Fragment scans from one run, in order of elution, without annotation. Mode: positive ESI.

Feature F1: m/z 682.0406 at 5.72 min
# <10%
111.0677 115.0689 117.0842 131.0614 132.0677 134.0830 166.0816 168.0984 175.0861 188.0950 199.1133 221.1254 243.1395 265.1539 309.1783
# 10-50%
102.0618 124.0739 144.0692 146.0860 155.0907 177.1019
# >50%
133.0786

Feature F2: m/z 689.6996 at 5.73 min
# <10%
131.0639 134.0807 168.0981 175.0861 178.1060 190.1099 309.1699 375.1690 437.2125 601.9916
# 10-50%
102.0611 124.0730 146.0848 155.0917 166.0807 177.1032 188.0926 210.1041 221.1265 687.3480
# >50%
133.0781 144.0692

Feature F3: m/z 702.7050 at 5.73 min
# <10%
178.1052 187.1328 199.1137 254.1317 265.1495 287.1285 437.2171 657.3334
# 10-50%
102.0615 124.0739 134.0811 144.0689 146.0861 155.0902 166.0815 168.0972 188.0920 210.1049 221.1249 232.1154
# >50%
133.0785 177.1026

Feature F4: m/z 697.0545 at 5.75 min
# <10%
111.0680 113.0547 129.0947 131.0627 144.0702 175.0882 178.1075 188.0883 199.1138 210.1048 219.1130
# 10-50%
117.0843 124.0745 134.0826 146.0859 155.0915 166.0832 168.0972 221.1283
# >50%
102.0618 133.0800 177.1032

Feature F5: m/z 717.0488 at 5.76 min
# <10%
131.0641 199.1158 210.1043 232.1181 331.1621
# 10-50%
102.0618 117.0860 124.0750 134.0821 146.0869 155.0919 166.0819 175.0876 178.1058 188.0954 221.1285 265.1541 287.1290 437.2048
# >50%
133.0790 144.0696 177.1032

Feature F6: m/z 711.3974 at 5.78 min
# <10%
111.0680 129.0950 131.0652 136.0696 166.0820 168.0987 175.0875 188.0943 199.1150 232.1155 254.1308 265.1523
# 10-50%
102.0632 117.0857 124.0746 134.0837 144.0709 146.0864 155.0936 177.1035 221.1289
# >50%
133.0801

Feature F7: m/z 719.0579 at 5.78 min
# 10-50%
102.0632 113.0547 115.0703 117.0862 124.0736 129.0962 131.0623 134.0831 146.0887 159.0952 165.0778 175.0866 188.0967 199.0899 199.1152 221.1309 254.1298 716.7090
# >50%
133.0804 144.0707 166.0817 177.1040

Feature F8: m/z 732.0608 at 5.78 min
# <10%
117.0871 199.0884 331.1537 393.1930
# 10-50%
89.0537 102.0616 124.0751 131.0644 134.0848 146.0880 155.0940 166.0828 175.0848 178.1088 188.0949 190.1113 210.1082 221.1287 265.1535
# >50%
133.0800 144.0706 177.1051

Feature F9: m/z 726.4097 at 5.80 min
# <10%
113.0538 117.0870 130.0619 131.0664 136.0693 159.0906 166.0829 168.0981 169.1288 221.1291 242.1412
# 10-50%
102.0626 115.0715 124.0758 129.0969 144.0714 146.0875 155.0932 177.1045 188.0954 199.1162
# >50%
133.0803

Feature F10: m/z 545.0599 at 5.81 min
# <10%
89.0569 117.0857 131.0613 134.0836 137.0579 138.0283 144.0743 152.0579 166.0811 167.0433 168.1033 174.0639 175.0894 178.1063 199.1197 437.2167
# 10-50%
102.0630 124.0749 146.0860 155.0933 177.1048
# >50%
133.0807

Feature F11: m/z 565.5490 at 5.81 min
# <10%
138.0268 265.1541 481.2484 525.2719
# 10-50%
102.0626 124.0750 144.0710 146.0881 152.0530 155.0931 166.0837 168.0992 174.0652 188.0960 196.0797 199.0876 221.1302 277.0855 349.1711 437.2198
# >50%
133.0809 177.1059

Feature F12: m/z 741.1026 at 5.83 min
# 10-50%
102.0659 110.0694 111.0695 120.0804 124.0773 129.0593 131.0633 134.0891 143.1107 146.0944 155.0957 159.0864 166.0887 168.1030 178.1095 188.0675 220.1232 221.1346 254.1423 553.7644
# >50%
133.0839 177.1091

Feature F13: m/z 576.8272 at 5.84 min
# <10%
138.0302 152.0568 160.0423 175.0856 182.0568 196.0840 233.0669 437.2295 525.2775 569.3110
# 10-50%
102.0655 124.0779 144.0743 146.0923 155.0975 166.0872 168.1033 174.0701 221.1357 481.2574
# >50%
133.0843 177.1098

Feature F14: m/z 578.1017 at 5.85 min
# <10%
113.0591 115.0762 117.0911 131.0687 134.0898 137.0626 152.0585 164.1077 166.0901 168.1068 174.0730 175.0942 178.1177 199.1278
# 10-50%
124.0809 144.0780 146.0943 155.0991 221.1390
# >50%
102.0674 133.0861 177.1132

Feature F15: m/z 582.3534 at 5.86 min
# <10%
111.0731 117.0905 131.0671 134.0898 168.1066 175.0948 178.1146 188.1028 265.1676 393.2093 437.2381 481.2649 525.2901
# 10-50%
124.0802 144.0768 146.0942 155.0994 166.0908 221.1399
# >50%
102.0674 133.0867 177.1135

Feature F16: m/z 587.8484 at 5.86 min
# <10%
131.0649 137.0636 168.1080 175.0970 190.1210 210.1203 437.2382 481.2683 525.2914 569.3189
# 10-50%
102.0676 124.0812 144.0765 146.0937 152.0605 155.0999 166.0908 174.0723 188.1032 221.1404
# >50%
133.0863 177.1134

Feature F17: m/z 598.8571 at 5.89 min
# <10%
117.0908 131.0694 134.0900 152.0592 159.1031 166.0903 168.1068 175.0954 178.1161 188.1032 190.1220 199.1243 210.1177 221.1393 393.2091
# 10-50%
102.0677 124.0807 144.0782 146.0942 155.1007 177.1135
# >50%
133.0866

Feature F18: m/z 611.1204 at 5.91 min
# <10%
113.0619 117.0928 131.0694 134.0905 137.0638 159.1033 166.0918 168.1087 174.0752 175.0966 178.1170 188.1045 199.1280 221.1403 481.2701
# 10-50%
124.0816 144.0779 146.0958 155.1009
# >50%
102.0683 133.0874 177.1145

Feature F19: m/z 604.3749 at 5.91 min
# <10%
117.0927 134.0905 168.1077 175.0965 188.1043 190.1227 199.1267 265.1690 309.1890 393.2129 437.2400 481.2662 525.2964
# 10-50%
102.0682 124.0814 144.0779 146.0947 155.0996 166.0917 177.1149 221.1407
# >50%
133.0873

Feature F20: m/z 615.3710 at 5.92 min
# <10%
131.0722 134.0918 168.1093 175.0945 188.1058 190.1232 199.0950 210.1192 349.1905 437.2414 525.2914 569.3208
# 10-50%
102.0687 124.0822 144.0782 146.0953 155.1008 166.0912 177.1149 178.1178 221.1394
# >50%
133.0873

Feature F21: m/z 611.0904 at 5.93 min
# <10%
111.0650 113.0535 115.0711 117.0848 131.0637 134.0833 144.0704 160.0370 166.0820 168.0976 175.0871 178.1062 188.0934 219.1115 221.1260 283.1590
# 10-50%
124.0742 146.0864 155.0914 177.1037
# >50%
102.0625 133.0798

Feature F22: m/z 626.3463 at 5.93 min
# <10%
134.0826 175.0855 178.1069 190.1101 210.1043 393.1908 525.2635 569.2833 613.3123
# 10-50%
102.0618 124.0739 144.0691 146.0867 155.0907 166.0815 168.0986 188.0946 221.1269 623.0009 624.0028
# >50%
133.0792 177.1035

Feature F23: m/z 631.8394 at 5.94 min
# <10%
117.0851 131.0581 134.0823 152.0526 168.0990 175.0842 178.1045 210.1071 265.1515 393.1871 525.2588 613.3106
# 10-50%
102.0621 124.0744 144.0696 146.0862 155.0910 166.0807 188.0941 221.1277
# >50%
133.0794 177.1036

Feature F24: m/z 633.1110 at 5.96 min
# <10%
111.0681 113.0556 115.0710 117.0868 131.0653 134.0845 144.0710 159.0954 166.0852 168.1000 175.0901 178.1092 196.0759 199.1195 221.1311
# 10-50%
124.0762 146.0888 155.0937 177.1060
# >50%
102.0636 133.0814

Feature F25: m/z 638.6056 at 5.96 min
# <10%
111.0689 131.0642 134.0847 175.0889 199.1191 210.1086 254.1340 393.1939 437.2226 481.2459 613.3218
# 10-50%
102.0634 124.0762 144.0726 146.0881 155.0934 166.0831 168.1016 188.0966 221.1319
# >50%
133.0811 177.1059

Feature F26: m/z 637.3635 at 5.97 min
# <10%
111.0689 131.0646 134.0860 175.0893 178.1096 190.1127 199.1209 254.1326 349.1727 393.1962 437.2155
# 10-50%
102.0640 124.0764 144.0719 146.0882 155.0932 166.0840 168.1002 188.0967 221.1311
# >50%
133.0813 177.1060

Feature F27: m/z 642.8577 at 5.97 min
# <10%
111.0688 113.0562 115.0705 117.0862 131.0645 134.0841 144.0710 159.0954 166.0843 168.1002 175.0899 178.1094 188.0953 190.1119 199.1187
# 10-50%
102.0635 124.0763 146.0890 155.0940 221.1304
# >50%
133.0815 177.1062

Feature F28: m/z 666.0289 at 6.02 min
# <10%
111.0515 113.0372 115.0547 117.0687 131.0449 134.0636 144.0504 159.0740 166.0581 168.0743 175.0637 178.0816 188.0685 199.0878 221.0976 265.1166
# 10-50%
102.0479 124.0578 146.0668 155.0697
# >50%
133.0612 177.0796

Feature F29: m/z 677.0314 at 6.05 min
# <10%
111.0520 113.0397 115.0533 117.0691 131.0443 134.0631 144.0497 159.0699 166.0584 168.0750 175.0621 178.0827 188.0663 199.0893 219.0784 221.0973
# 10-50%
102.0476 124.0570 146.0661 155.0700
# >50%
133.0607 177.0790

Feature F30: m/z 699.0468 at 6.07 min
# <10%
111.0531 113.0389 115.0539 117.0693 131.0456 134.0646 159.0724 166.0604 168.0766 175.0649 178.0840 188.0710 190.0853 199.0902 221.0990 265.1157
# 10-50%
102.0487 124.0583 146.0673 155.0715 177.0806
# >50%
133.0620

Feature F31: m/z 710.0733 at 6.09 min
# <10%
111.0564 113.0424 115.0585 117.0728 131.0496 134.0693 157.0621 159.0768 166.0650 168.0816 175.0703 178.0887 190.0919 199.0949 265.1255
# 10-50%
124.0618 146.0716 155.0764 221.1059
# >50%
102.0518 133.0662 177.0863

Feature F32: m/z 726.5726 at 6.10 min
# <10%
111.0552 113.0434 117.0726 131.0508 134.0698 175.0695 178.0892 188.0749 190.0903 199.0950 210.0830 437.1708
# 10-50%
102.0517 124.0617 144.0556 146.0720 155.0755 166.0648 168.0808 221.1052
# >50%
133.0658 177.0859

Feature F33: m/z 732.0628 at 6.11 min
# <10%
111.0531 113.0386 115.0548 117.0701 131.0462 134.0656 159.0743 166.0609 168.0761 175.0651 178.0849 190.0860 199.0897 219.0840 265.1178
# 10-50%
124.0584 146.0678 155.0713 221.0985
# >50%
102.0492 133.0625 177.0810

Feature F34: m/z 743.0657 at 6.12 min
# <10%
111.0529 113.0391 115.0547 117.0697 131.0462 134.0658 144.0519 159.0727 166.0602 168.0766 175.0651 178.0840 190.0868 199.0904 265.1179
# 10-50%
102.0491 124.0584 146.0677 155.0716 221.0991
# >50%
133.0625 177.0809

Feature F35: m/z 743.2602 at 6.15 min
# <10%
111.0813 113.0681 115.0850 117.1005 131.0807 134.1005 144.0886 159.1156 161.1296 175.1101 178.1306 190.1348 199.1407 265.1882
# 10-50%
102.0757 124.0909 146.1057 155.1119 168.1206 221.1564
# >50%
133.0968 177.1266

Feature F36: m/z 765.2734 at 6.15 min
# <10%
111.0815 113.0691 115.0847 117.1005 131.0804 134.1001 144.0888 159.1143 168.1212 175.1103 178.1297 190.1361 199.1416 219.1397 265.1868
# 10-50%
102.0756 124.0907 146.1058 155.1117 177.1271 221.1568
# >50%
133.0971

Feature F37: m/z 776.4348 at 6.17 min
# <10%
111.1033 113.0906 115.1064 117.1229 131.1063 134.1260 144.1178 159.1458 175.1452 178.1656 190.1721 199.1803 219.1839 265.2388
# 10-50%
102.0955 124.1152 146.1345 155.1419 168.1534 221.1994
# >50%
133.1230 177.1617

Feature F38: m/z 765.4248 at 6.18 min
# <10%
111.1027 113.0903 115.1069 117.1231 131.1064 134.1261 159.1445 168.1542 175.1448 178.1652 190.1724 199.1814 265.2359
# 10-50%
102.0952 124.1147 146.1342 155.1418 177.1614 221.1996
# >50%
133.1229

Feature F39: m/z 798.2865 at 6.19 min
# <10%
111.0795 113.0674 115.0828 117.0987 131.0782 134.0985 144.0870 159.1123 168.1181 175.1080 178.1270 190.1325 199.1394 219.1382 265.1837
# 10-50%
102.0745 124.0892 146.1037 155.1098 221.1539
# >50%
133.0953 177.1245

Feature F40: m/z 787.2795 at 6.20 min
# <10%
111.0795 113.0669 115.0830 117.0988 131.0782 134.0982 159.1126 161.1293 175.1072 178.1273 190.1336 199.1383 219.1358 265.1833
# 10-50%
102.0742 146.1037 155.1096 168.1185 177.1244 221.1533
# >50%
124.0887 133.0950

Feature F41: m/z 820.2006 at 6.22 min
# <10%
111.0659 113.0537 115.0692 117.0842 131.0620 134.0814 144.0685 159.0929 175.0868 178.1059 190.1096 199.1146 219.1109 265.1510
# 10-50%
102.0619 124.0742 146.0858 155.0907 168.0978 221.1266
# >50%
133.0791 177.1034

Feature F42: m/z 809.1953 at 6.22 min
# <10%
111.0665 113.0532 115.0684 117.0852 131.0624 134.0817 159.0938 161.1072 175.0862 178.1062 190.1082 199.1144 219.1120 265.1508
# 10-50%
102.0618 124.0740 146.0853 155.0902 168.0982 177.1029 221.1269
# >50%
133.0789

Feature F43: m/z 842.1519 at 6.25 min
# <10%
113.0452 115.0608 117.0761 131.0534 134.0718 144.0576 159.0809 161.0972 178.0930 190.0953 199.1000 219.0950 265.1308
# 10-50%
102.0547 124.0649 146.0756 155.0795 168.0863 175.0746 221.1116
# >50%
133.0696 177.0904

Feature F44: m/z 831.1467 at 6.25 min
# <10%
111.0580 113.0454 117.0755 131.0532 134.0721 159.0819 166.0689 175.0736 178.0926 190.0971 219.0947 265.1324 309.1526
# 10-50%
102.0544 124.0649 146.0753 155.0795 168.0861 199.1002 221.1113
# >50%
133.0688 177.0902

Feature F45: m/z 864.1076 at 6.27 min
# <10%
111.0513 113.0373 117.0683 131.0444 134.0640 159.0708 161.0857 175.0626 178.0824 190.0843 199.0877 219.0820 243.1051 265.1141
# 10-50%
102.0480 124.0570 146.0662 155.0691 168.0754 221.0966
# >50%
133.0611 177.0793

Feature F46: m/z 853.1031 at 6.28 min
# <10%
111.0510 113.0375 131.0450 134.0638 159.0722 161.0869 178.0830 190.0827 219.0825 265.1146 309.1342
# 10-50%
102.0480 117.0688 124.0569 146.0664 155.0690 168.0757 175.0638 199.0867 221.0973
# >50%
133.0611 177.0788

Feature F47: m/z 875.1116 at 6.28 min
# <10%
113.0385 115.0537 117.0689 131.0454 134.0641 159.0714 161.0872 166.0593 175.0635 178.0819 190.0845 199.0879 219.0813 265.1148
# 10-50%
102.0480 124.0571 146.0658 155.0695 168.0747 221.0970
# >50%
133.0610 177.0792

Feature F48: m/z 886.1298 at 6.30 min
# <10%
113.0399 115.0549 131.0475 134.0661 144.0521 157.0574 166.0618 175.0659 178.0846 190.0863 199.0905 219.0843 265.1173
# 10-50%
102.0494 117.0701 124.0590 146.0682 155.0720 168.0775 221.1009
# >50%
133.0630 177.0816

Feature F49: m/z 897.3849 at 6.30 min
# <10%
113.0398 117.0708 131.0470 134.0659 144.0517 159.0743 161.0892 166.0616 178.0845 190.0868 219.0844 265.1189
# 10-50%
102.0492 124.0589 146.0682 155.0716 168.0775 175.0662 199.0906 221.1004
# >50%
133.0629 177.0818

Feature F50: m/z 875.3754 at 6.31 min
# <10%
113.0396 117.0698 131.0483 134.0652 144.0511 159.0736 175.0650 178.0844 190.0862 199.0901 201.0763 219.0822 243.1092 265.1222
# 10-50%
102.0493 124.0592 146.0681 155.0719 168.0783 221.1009
# >50%
133.0625 177.0812

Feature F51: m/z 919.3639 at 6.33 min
# <10%
113.0363 117.0670 131.0432 134.0617 144.0469 159.0697 161.0834 166.0559 175.0596 178.0787 190.0819 219.0776 265.1094
# 10-50%
102.0464 124.0553 146.0634 155.0672 168.0724 199.0839 221.0938
# >50%
133.0588 177.0764

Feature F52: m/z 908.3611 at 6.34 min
# <10%
113.0350 117.0672 131.0427 134.0618 144.0465 157.0530 159.0678 166.0554 178.0792 190.0801 199.0844 212.0899 265.1101
# 10-50%
102.0465 124.0550 146.0639 155.0665 168.0732 175.0596 221.0926
# >50%
133.0585 177.0759

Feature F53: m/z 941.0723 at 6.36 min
# <10%
113.0303 117.0603 131.0363 134.0546 144.0394 159.0598 166.0462 188.0539 190.0720 199.0746 219.0670 243.0883 265.0952
# 10-50%
102.0409 124.0483 146.0560 155.0585 168.0632 175.0511 221.0813
# >50%
133.0516 177.0666

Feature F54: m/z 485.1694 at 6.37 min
# <10%
115.0447 147.9991 150.9967 160.0040 161.0245 196.0373 233.0092 277.0166 381.1004 437.1229
# 10-50%
124.0484 134.0548 137.9963 139.0149 146.0565 152.0181 155.0577 174.0264 175.0535 177.0665
# >50%
102.0412 133.0513

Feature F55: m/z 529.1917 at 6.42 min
# 10-50%
111.0440 123.0111 124.0505 138.0001 138.9983 144.0399 146.0579 147.0004 152.0205 155.0579 160.0047 174.0305 182.0116 190.0684 196.0374 221.0839 233.0157 247.9782 349.0957
# >50%
102.0418 133.0533 177.0678

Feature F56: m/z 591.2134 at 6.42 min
# <10%
113.0314 117.0617 131.0341 134.0561 159.0630 160.0077 166.0490 168.0660 174.0311 175.0513 178.0721 188.0566 481.1437 569.1663
# 10-50%
124.0502 144.0417 146.0579 155.0606 221.0845
# >50%
102.0420 133.0535 177.0688

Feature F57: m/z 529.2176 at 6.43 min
# <10%
139.0064 147.0093
# 10-50%
102.0469 124.0559 134.0645 137.0374 138.0034 144.0470 146.0657 152.0300 155.0668 160.0137 168.0732 174.0387 175.0538 182.0260 189.0065 196.0482 221.0967 337.1014
# >50%
133.0599 177.0775

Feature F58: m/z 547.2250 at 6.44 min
# <10%
113.0368 138.0076 166.0559 175.0624 190.0802 204.9766 247.9892 248.9893 525.1876
# 10-50%
124.0573 131.0397 134.0627 144.0479 146.0651 152.0303 155.0689 160.0158 168.0734 196.0448
# >50%
102.0473 133.0599 177.0765

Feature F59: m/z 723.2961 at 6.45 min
# 10-50%
124.0563 129.0781 131.0375 138.0050 144.0485 146.0651 155.0664 160.0130 166.0578 168.0745 182.0229 188.0665 190.0819 196.0486 221.0947 226.0413 232.0845 265.1111 287.0884
# >50%
102.0471 133.0603 177.0780

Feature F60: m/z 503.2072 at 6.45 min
# 10-50%
111.0530 115.0524 131.0350 137.0333 142.0673 146.0657 148.0092 152.0284 161.0355 166.0580 174.0378 175.0570 177.0778 189.0089 217.0481 218.0551 277.0468 393.1303 415.1634
# >50%
102.0476 124.0550 133.0585

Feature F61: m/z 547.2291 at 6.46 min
# <10%
111.0490 137.0368 147.0092 159.0730 160.0156 161.0158 178.0789 188.0653 196.0508
# 10-50%
102.0483 117.0686 124.0576 138.0077 144.0486 146.0662 152.0314 155.0708 174.0388 175.0619 177.0795 221.0957
# >50%
133.0605

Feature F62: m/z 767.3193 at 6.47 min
# 10-50%
102.0479 110.0515 120.0586 124.0577 129.0779 136.0500 144.0504 146.0658 155.0690 166.0597 168.0768 178.0826 182.0241 188.0693 199.0894 201.0843 233.0236 251.0279 507.1888 745.2891
# >50%
133.0603 177.0801

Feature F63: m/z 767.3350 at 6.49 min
# 10-50%
102.0506 110.0530 120.0608 134.0647 136.0538 137.0394 138.0100 140.0070 144.0527 146.0695 155.0719 166.0622 168.0767 188.0724 203.0591 210.0818 221.0989 232.0877
# >50%
124.0607 129.0805 133.0637 177.0816

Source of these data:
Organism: Homo sapiens
Mass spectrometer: maXis
Run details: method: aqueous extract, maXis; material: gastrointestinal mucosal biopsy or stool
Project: Human dataset
Keywords: Human, Gastrointestinal tract
Accession: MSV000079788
